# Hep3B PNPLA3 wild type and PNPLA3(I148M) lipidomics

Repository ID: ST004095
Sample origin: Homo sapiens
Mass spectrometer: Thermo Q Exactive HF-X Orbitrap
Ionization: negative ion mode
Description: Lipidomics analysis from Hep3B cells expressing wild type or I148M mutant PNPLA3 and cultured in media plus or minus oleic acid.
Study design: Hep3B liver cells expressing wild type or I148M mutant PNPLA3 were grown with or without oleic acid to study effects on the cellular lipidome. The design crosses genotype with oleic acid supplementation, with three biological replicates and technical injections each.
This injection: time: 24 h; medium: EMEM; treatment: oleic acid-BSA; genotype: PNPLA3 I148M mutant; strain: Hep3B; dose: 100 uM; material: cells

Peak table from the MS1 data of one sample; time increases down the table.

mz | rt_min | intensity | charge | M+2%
249.0320 | 22.79 | 9.9e4 | - | -
646.8565 | 22.79 | 8.3e4 | - | -
604.8714 | 22.79 | 7.7e4 | - | -
248.8890 | 22.79 | 7.6e4 | - | -
792.8595 | 22.79 | 7.1e4 | - | -
295.9513 | 22.79 | 4.9e4 | - | -
714.8448 | 22.79 | 4.8e4 | - | -
688.9572 | 22.79 | 4.1e4 | - | -
621.4752 | 22.81 | 4.4e4 | - | -
817.8377 | 22.81 | 4.2e4 | - | -
845.8699 | 22.81 | 3.8e4 | 1 | -
248.8849 | 22.82 | 6.5e4 | - | -
716.6164 | 22.87 | 4.7e4 | - | -
249.0352 | 22.87 | 4.5e4 | - | -
717.6112 | 22.93 | 5.0e4 | - | -
497.4394 | 22.98 | 4.3e4 | - | -
457.3882 | 23.01 | 7.5e4 | - | -
711.6542 | 23.02 | 4.3e4 | - | -
727.6479 | 23.04 | 9.0e4 | - | -
721.5854 | 23.04 | 4.6e4 | 1 | -
690.9549 | 23.06 | 3.8e4 | - | -
471.3870 | 23.10 | 4.8e4 | - | -
794.6324 | 23.14 | 1.4e5 | - | -
214.3946 | 23.14 | 6.1e4 | - | -
1013.8780 | 23.14 | 4.1e4 | - | -
845.5977 | 23.14 | 3.7e4 | - | -
815.6043 | 23.15 | 1.5e5 | - | -
769.5702 | 23.15 | 1.2e5 | - | -
668.6266 | 23.15 | 5.8e4 | - | -
713.5378 | 23.15 | 4.3e4 | - | -
799.6092 | 23.17 | 9.8e4 | - | -
486.4227 | 23.17 | 4.6e4 | - | -
1079.8582 | 23.17 | 3.7e4 | - | -
1096.8564 | 23.18 | 7.0e4 | - | -
243.1602 | 23.18 | 4.0e4 | - | -
795.6347 | 23.20 | 4.2e4 | - | -
751.7169 | 23.21 | 4.0e4 | - | -
658.4776 | 23.21 | 3.6e4 | - | -
844.5952 | 23.26 | 9.5e4 | - | -
214.3925 | 23.26 | 6.5e4 | - | -
737.5802 | 23.28 | 1.3e5 | - | -
812.5851 | 23.28 | 4.0e4 | - | -
841.6269 | 23.28 | 3.7e4 | - | -
1018.8405 | 23.29 | 4.1e4 | - | -
499.4355 | 23.31 | 3.4e5 | - | -
529.4718 | 23.31 | 4.3e4 | - | -
709.6463 | 23.32 | 2.7e5 | - | -
609.5582 | 23.32 | 1.6e5 | - | -
581.5275 | 23.32 | 1.4e5 | - | -
714.6236 | 23.32 | 9.9e4 | - | -
757.6463 | 23.32 | 9.0e4 | - | -
569.4947 | 23.32 | 4.1e4 | - | -
727.6004 | 23.34 | 1.2e5 | - | -
333.9379 | 23.34 | 4.8e4 | - | -
469.4260 | 23.34 | 4.0e4 | - | -
624.8684 | 23.34 | 3.8e4 | - | -
1008.9004 | 23.34 | 3.7e4 | - | -
411.3843 | 23.35 | 1.4e5 | 1 | -
249.0337 | 23.35 | 8.9e4 | - | -
498.1535 | 23.35 | 7.5e4 | - | -
204.9701 | 23.35 | 7.1e4 | - | -
486.9965 | 23.35 | 6.6e4 | - | -
539.5051 | 23.35 | 6.1e4 | 1 | -
637.5899 | 23.35 | 5.7e4 | - | -
740.8475 | 23.35 | 4.8e4 | - | -
465.4310 | 23.35 | 4.8e4 | - | -
549.5249 | 23.35 | 4.7e4 | - | -
380.9601 | 23.35 | 4.0e4 | - | -
693.6522 | 23.35 | 3.7e4 | - | -
701.5841 | 23.37 | 3.0e5 | - | -
439.4155 | 23.37 | 2.9e5 | 1 | -
495.4783 | 23.37 | 2.8e5 | - | -
523.5094 | 23.37 | 2.3e5 | - | -
397.3685 | 23.37 | 1.8e5 | - | -
565.5563 | 23.37 | 1.7e5 | - | -
579.5721 | 23.37 | 1.4e5 | - | -
483.4418 | 23.37 | 1.2e5 | - | -
455.4104 | 23.37 | 1.1e5 | 1 | -
248.8896 | 23.37 | 8.5e4 | - | -
242.9944 | 23.37 | 6.9e4 | - | -
296.8927 | 23.37 | 5.6e4 | - | -
525.4707 | 23.37 | 5.5e4 | - | -
567.5362 | 23.37 | 4.7e4 | - | -
359.0707 | 23.37 | 4.6e4 | - | -
521.4938 | 23.37 | 4.2e4 | - | -
299.2590 | 23.37 | 4.1e4 | - | -
782.8314 | 23.37 | 3.9e4 | - | -
860.8477 | 23.37 | 3.7e4 | - | -
248.9725 | 23.38 | 3.4e5 | - | -
425.4001 | 23.38 | 2.8e5 | 1 | -
241.9960 | 23.38 | 1.5e5 | - | -
1011.8707 | 23.38 | 1.0e5 | - | -
248.8849 | 23.38 | 7.6e4 | - | -
203.9284 | 23.38 | 6.9e4 | - | -
214.3954 | 23.38 | 6.7e4 | - | -
685.5884 | 23.38 | 6.5e4 | 1 | -
830.5925 | 23.38 | 5.5e4 | - | -
367.9605 | 23.38 | 5.2e4 | - | -
817.8370 | 23.38 | 4.8e4 | - | -
742.9223 | 23.38 | 4.8e4 | - | -
705.7131 | 23.38 | 4.4e4 | - | -
804.8261 | 23.38 | 4.4e4 | - | -
437.4001 | 23.38 | 4.1e4 | - | -
650.6537 | 23.38 | 3.8e4 | - | -
460.9430 | 23.38 | 3.6e4 | - | -
743.5954 | 23.40 | 1.9e5 | - | -
713.6203 | 23.40 | 1.9e5 | - | -
329.2332 | 23.40 | 4.9e4 | - | -
274.0878 | 23.40 | 3.9e4 | - | -
214.3918 | 23.41 | 6.8e4 | - | -
485.4197 | 23.43 | 1.2e5 | - | -
462.3225 | 23.44 | 7.2e4 | 1 | -
625.5779 | 23.44 | 3.7e4 | - | -
265.1478 | 23.46 | 4.3e4 | - | -
640.5954 | 23.49 | 6.4e4 | - | -
1017.8365 | 23.50 | 5.3e4 | - | -
271.2280 | 23.50 | 5.2e4 | - | -
815.5626 | 23.57 | 4.2e4 | - | -
695.6552 | 23.58 | 7.3e4 | - | -
248.8862 | 23.60 | 5.5e4 | - | -
553.5020 | 23.60 | 4.2e4 | - | -
239.1286 | 23.60 | 4.0e4 | - | -
570.5179 | 23.60 | 3.8e4 | - | -
244.9005 | 23.63 | 1.5e5 | - | -
728.6030 | 23.63 | 6.4e4 | - | -
214.3945 | 23.64 | 6.4e4 | - | -
723.6860 | 23.67 | 5.6e4 | - | -
235.9306 | 23.67 | 4.3e4 | - | -
650.8680 | 23.72 | 3.7e4 | - | -
723.6262 | 23.74 | 4.2e4 | - | -
269.2122 | 23.74 | 3.7e4 | - | -
715.6128 | 23.75 | 9.4e4 | - | -
782.8316 | 23.75 | 4.0e4 | - | -
839.6186 | 23.77 | 9.7e4 | - | -
649.5115 | 23.91 | 6.1e4 | - | -
473.2824 | 23.91 | 5.0e4 | 1 | -
214.3918 | 23.92 | 7.1e4 | - | -
721.5862 | 23.92 | 6.2e4 | - | -
513.4518 | 23.94 | 1.1e5 | - | -
235.9305 | 23.97 | 3.9e4 | - | -
860.8482 | 23.97 | 3.8e4 | - | -
659.4537 | 23.98 | 4.4e4 | - | -
696.6578 | 24.00 | 5.0e4 | - | -
499.4182 | 24.00 | 4.5e4 | - | -
702.5873 | 24.01 | 1.7e5 | 1 | -
639.5939 | 24.01 | 1.3e5 | - | -
569.5151 | 24.01 | 6.9e4 | 1 | -
542.4863 | 24.01 | 4.3e4 | - | -
611.5624 | 24.04 | 1.9e5 | - | -
681.6150 | 24.04 | 6.0e4 | - | -
758.6498 | 24.04 | 5.5e4 | - | -
204.0409 | 24.04 | 3.7e4 | - | -
736.5852 | 24.06 | 1.6e5 | - | -
748.6187 | 24.06 | 7.6e4 | - | -
804.5763 | 24.06 | 4.9e4 | - | -
469.4260 | 24.06 | 4.2e4 | - | -
248.9480 | 24.06 | 3.7e4 | - | -
249.0312 | 24.09 | 5.3e4 | - | -
743.6323 | 24.09 | 4.9e4 | - | -
724.6893 | 24.09 | 4.4e4 | - | -
610.5615 | 24.10 | 7.3e4 | - | -
1079.8575 | 24.10 | 5.1e4 | - | -
710.6497 | 24.12 | 1.4e5 | - | -
584.5337 | 24.12 | 1.3e5 | - | -
248.9450 | 24.12 | 6.2e4 | - | -
556.5019 | 24.13 | 1.5e5 | - | -
726.6450 | 24.15 | 2.8e5 | - | -
1141.8425 | 24.19 | 4.1e4 | - | -
299.9796 | 24.19 | 3.8e4 | - | -
1029.8724 | 24.21 | 1.0e5 | 1 | -
781.6075 | 24.21 | 7.1e4 | - | -
841.6271 | 24.21 | 5.1e4 | - | -
713.5370 | 24.21 | 4.8e4 | 1 | -
667.6251 | 24.22 | 1.1e5 | - | -
214.3946 | 24.22 | 7.3e4 | - | -
599.5076 | 24.22 | 4.1e4 | - | -
815.6040 | 24.25 | 1.6e5 | - | -
677.5437 | 24.27 | 6.2e4 | - | -
583.5308 | 24.31 | 2.6e5 | - | -
528.4700 | 24.31 | 1.9e5 | - | -
541.4846 | 24.33 | 9.8e4 | - | -
1012.8742 | 24.33 | 7.5e4 | - | -
249.0343 | 24.33 | 4.8e4 | - | -
248.9481 | 24.33 | 4.5e4 | - | -
1028.8693 | 24.34 | 2.2e5 | - | -
500.4387 | 24.36 | 1.2e5 | - | -
571.4761 | 24.37 | 4.9e4 | - | -
543.4445 | 24.37 | 4.0e4 | - | -
555.4989 | 24.39 | 3.6e5 | - | -
557.5031 | 24.39 | 4.5e4 | - | -
825.6321 | 24.42 | 4.5e4 | - | -
831.6469 | 24.42 | 3.7e4 | - | -
738.5827 | 24.45 | 6.5e4 | - | -
795.5877 | 24.45 | 5.9e4 | - | -
741.5690 | 24.45 | 4.8e4 | - | -
1044.8566 | 24.45 | 3.8e4 | - | -
687.4850 | 24.45 | 3.6e4 | - | -
799.6094 | 24.48 | 1.2e5 | - | -
622.6226 | 24.49 | 3.6e4 | - | -
764.6082 | 24.52 | 5.7e4 | - | -
612.5649 | 24.54 | 8.7e4 | - | -
777.6338 | 24.55 | 1.4e5 | - | -
769.5701 | 24.55 | 1.3e5 | - | -
1097.8597 | 24.55 | 4.3e4 | - | -
685.5057 | 24.57 | 6.3e4 | - | -
770.5741 | 24.60 | 7.4e4 | 1 | -
860.5904 | 24.63 | 2.5e5 | - | -
471.4041 | 24.63 | 6.0e4 | - | -
248.8898 | 24.63 | 4.2e4 | - | -
465.4311 | 24.63 | 3.7e4 | - | -
213.9105 | 24.64 | 5.8e4 | - | -
514.4545 | 24.64 | 5.0e4 | - | -
1027.8660 | 24.66 | 3.2e5 | - | -
597.5466 | 24.69 | 5.0e4 | - | -
816.6069 | 24.69 | 4.4e4 | - | -
762.6008 | 24.70 | 2.3e5 | - | -
242.9944 | 24.70 | 4.2e4 | - | -
719.5866 | 24.72 | 1.4e5 | - | -
1018.8402 | 24.72 | 4.1e4 | - | -
1080.8606 | 24.75 | 3.7e4 | - | -
469.4258 | 24.75 | 3.7e4 | - | -
793.6290 | 24.76 | 3.1e5 | 1 | 19
742.6320 | 24.76 | 6.4e4 | - | -
716.6160 | 24.76 | 5.5e4 | - | -
249.0341 | 24.76 | 4.5e4 | - | -
625.5776 | 24.76 | 4.0e4 | - | -
720.5897 | 24.79 | 7.9e4 | - | -
747.6165 | 24.81 | 3.4e5 | - | -
735.5817 | 24.81 | 3.1e5 | - | -
484.4451 | 24.81 | 3.8e4 | - | -
1095.8528 | 24.82 | 1.3e5 | 1 | -
687.4855 | 24.82 | 3.8e4 | - | -
1142.8455 | 24.84 | 4.3e4 | - | -
521.4940 | 24.84 | 3.9e4 | - | -
657.4745 | 24.85 | 8.7e4 | 1 | -
214.3916 | 24.85 | 6.8e4 | - | -
840.6214 | 24.85 | 6.8e4 | - | -
823.6228 | 24.85 | 4.5e4 | - | -
744.5987 | 24.87 | 9.8e4 | - | -
778.6372 | 24.87 | 6.0e4 | - | -
861.5920 | 24.88 | 9.6e4 | - | -
248.8864 | 24.88 | 4.2e4 | - | -
312.1719 | 24.89 | 4.2e4 | - | -
763.6043 | 24.92 | 1.3e5 | - | -
243.1600 | 24.94 | 4.2e4 | - | -
811.5818 | 24.97 | 1.0e5 | 1 | -
214.3946 | 24.97 | 7.5e4 | - | -
629.4436 | 24.97 | 7.0e4 | - | -
299.9189 | 24.98 | 2.9e5 | 1 | -
204.9398 | 25.01 | 2.4e5 | - | -
843.5926 | 25.01 | 2.2e5 | 1 | 27
202.9391 | 25.01 | 1.4e5 | - | -
236.9299 | 25.03 | 2.9e5 | - | -
233.9302 | 25.03 | 2.5e5 | - | -
234.9290 | 25.03 | 2.2e5 | - | -
230.9312 | 25.03 | 2.1e5 | - | -
724.8726 | 25.03 | 2.0e5 | - | -
238.9318 | 25.03 | 1.8e5 | - | -
203.9404 | 25.03 | 1.3e5 | - | -
206.9419 | 25.03 | 1.1e5 | - | -
792.8600 | 25.03 | 1.1e5 | - | -
435.8939 | 25.03 | 9.3e4 | - | -
860.8474 | 25.03 | 7.3e4 | - | -
390.8704 | 25.03 | 7.0e4 | 1 | -
201.9401 | 25.03 | 3.9e4 | - | -
876.8215 | 25.03 | 3.7e4 | - | -
400.9090 | 25.04 | 3.3e5 | - | -
468.8963 | 25.04 | 2.9e5 | - | -
656.8851 | 25.04 | 2.9e5 | 1 | -
446.9053 | 25.04 | 2.9e5 | 1 | -
536.8840 | 25.04 | 2.7e5 | - | -
514.8924 | 25.04 | 2.3e5 | 1 | -
604.8715 | 25.04 | 2.1e5 | - | -
582.8797 | 25.04 | 1.7e5 | - | -
367.9063 | 25.04 | 1.6e5 | - | -
650.8672 | 25.04 | 1.4e5 | - | -
566.9032 | 25.04 | 1.4e5 | 1 | -
672.8596 | 25.04 | 1.3e5 | - | -
740.8461 | 25.04 | 1.0e5 | - | -
634.8906 | 25.04 | 9.4e4 | - | -
718.8546 | 25.04 | 8.3e4 | - | -
786.8428 | 25.04 | 6.6e4 | - | -
702.8782 | 25.04 | 6.0e4 | - | -
552.8580 | 25.04 | 5.7e4 | - | -
808.8337 | 25.04 | 5.7e4 | - | -
666.8417 | 25.04 | 5.2e4 | - | -
854.8301 | 25.04 | 4.6e4 | - | -
688.8331 | 25.04 | 4.5e4 | - | -
254.9166 | 25.04 | 4.4e4 | - | -
386.9397 | 25.04 | 4.3e4 | - | -
734.8308 | 25.04 | 4.2e4 | - | -
770.8652 | 25.04 | 3.9e4 | - | -
430.9280 | 25.06 | 2.7e5 | 1 | -
498.9158 | 25.06 | 1.8e5 | 1 | -
462.8796 | 25.06 | 9.7e4 | - | -
362.8754 | 25.06 | 9.5e4 | 1 | -
394.8917 | 25.06 | 8.2e4 | - | -
336.9415 | 25.06 | 7.6e4 | - | -
371.9008 | 25.06 | 7.0e4 | - | -
530.8666 | 25.06 | 6.9e4 | - | -
348.8956 | 25.06 | 6.6e4 | - | -
268.9541 | 25.06 | 6.5e4 | - | -
404.9291 | 25.06 | 5.9e4 | - | -
598.8539 | 25.06 | 5.8e4 | - | -
396.8910 | 25.06 | 5.1e4 | - | -
439.8881 | 25.06 | 4.8e4 | - | -
484.8703 | 25.06 | 4.6e4 | - | -
620.8454 | 25.06 | 4.6e4 | - | -
472.9163 | 25.06 | 4.6e4 | - | -
540.9037 | 25.06 | 4.5e4 | - | -
624.8678 | 25.06 | 4.4e4 | - | -
416.8832 | 25.06 | 4.2e4 | - | -
556.8794 | 25.06 | 4.1e4 | - | -
229.0898 | 25.06 | 3.9e4 | - | -
420.9050 | 25.06 | 3.8e4 | - | -
260.0356 | 25.06 | 3.7e4 | - | -
272.9590 | 25.07 | 1.3e5 | - | -
356.9238 | 25.07 | 1.0e5 | 1 | -
424.9111 | 25.07 | 9.9e4 | - | -
328.9034 | 25.07 | 8.6e4 | - | -
492.8981 | 25.07 | 8.6e4 | - | -
260.9161 | 25.07 | 8.1e4 | - | -
326.9046 | 25.07 | 7.5e4 | - | -
340.9462 | 25.07 | 5.8e4 | - | -
303.9132 | 25.07 | 5.7e4 | - | -
508.8754 | 25.07 | 5.0e4 | - | -
408.9336 | 25.07 | 4.9e4 | - | -
560.8857 | 25.07 | 4.7e4 | - | -
258.9171 | 25.07 | 4.4e4 | - | -
576.8628 | 25.07 | 4.2e4 | - | -
246.9596 | 25.07 | 3.8e4 | - | -
288.9364 | 25.09 | 2.8e5 | 1 | 15
245.9834 | 25.09 | 5.1e4 | - | -
628.8731 | 25.09 | 3.8e4 | - | -
288.1397 | 25.11 | 1.2e5 | 1 | -
216.9806 | 25.11 | 5.2e4 | - | -
274.0877 | 25.11 | 4.8e4 | - | -
203.9282 | 25.11 | 4.0e4 | - | -
673.4815 | 25.14 | 3.7e4 | - | -
219.8782 | 25.15 | 3.5e5 | - | -
233.9301 | 25.15 | 3.3e5 | - | -
539.7868 | 25.15 | 3.2e5 | 1 | -
500.7841 | 25.15 | 3.0e5 | - | -
216.8792 | 25.15 | 2.9e5 | - | -
232.9308 | 25.15 | 2.4e5 | 1 | -
511.7920 | 25.15 | 2.4e5 | 1 | -
207.9307 | 25.15 | 2.1e5 | - | -
224.8799 | 25.15 | 2.1e5 | - | -
303.9132 | 25.15 | 2.0e5 | - | -
221.8784 | 25.15 | 2.0e5 | - | -
218.8775 | 25.15 | 2.0e5 | - | -
535.7923 | 25.15 | 1.7e5 | - | -
317.9653 | 25.15 | 1.4e5 | - | -
390.8707 | 25.15 | 1.2e5 | - | -
229.9369 | 25.15 | 1.2e5 | - | -
656.7150 | 25.15 | 1.1e5 | - | -
465.7861 | 25.15 | 9.6e4 | - | -
365.8838 | 25.15 | 8.9e4 | - | -
247.9825 | 25.15 | 8.8e4 | - | -
304.8693 | 25.15 | 8.7e4 | - | -
537.7919 | 25.15 | 8.2e4 | - | -
788.5451 | 25.15 | 8.0e4 | 1 | 11
237.9299 | 25.15 | 7.4e4 | - | -
507.7976 | 25.15 | 6.1e4 | 1 | -
285.9083 | 25.15 | 6.0e4 | - | -
229.9154 | 25.15 | 5.6e4 | - | -
235.0846 | 25.15 | 5.5e4 | - | -
361.8896 | 25.15 | 5.4e4 | - | -
209.9263 | 25.15 | 5.2e4 | - | -
215.8680 | 25.15 | 4.9e4 | - | -
217.8653 | 25.15 | 3.8e4 | - | -
203.0596 | 25.17 | 2.2e5 | 1 | -
372.9013 | 25.17 | 1.1e5 | - | -
322.8866 | 25.17 | 7.6e4 | - | -
217.1120 | 25.17 | 6.5e4 | - | -
440.8885 | 25.17 | 5.5e4 | - | -
804.5761 | 25.19 | 1.4e5 | 1 | 11
830.5918 | 25.19 | 9.7e4 | 1 | -
502.8593 | 25.19 | 5.9e4 | - | -
256.8738 | 25.19 | 5.2e4 | - | -
802.5604 | 25.19 | 4.8e4 | 1 | -
258.8714 | 25.19 | 4.0e4 | - | -
776.5447 | 25.19 | 3.8e4 | 1 | -
256.9550 | 25.20 | 4.7e4 | - | -
570.8465 | 25.20 | 4.4e4 | - | -
230.9555 | 25.20 | 4.3e4 | - | -
232.7635 | 25.22 | 1.8e5 | - | -
234.7611 | 25.22 | 1.2e5 | - | -
230.7660 | 25.22 | 1.0e5 | - | -
212.8947 | 25.22 | 5.1e4 | - | -
236.7587 | 25.22 | 4.3e4 | - | -
242.4978 | 25.22 | 4.0e4 | - | -
214.8789 | 25.24 | 9.2e4 | - | -
242.9943 | 25.24 | 7.4e4 | 2 | -
434.8716 | 25.25 | 7.5e4 | 1 | -
210.8970 | 25.30 | 6.7e4 | - | -
804.5763 | 26.35 | 9.1e4 | 1 | -
830.5926 | 26.35 | 6.5e4 | - | -
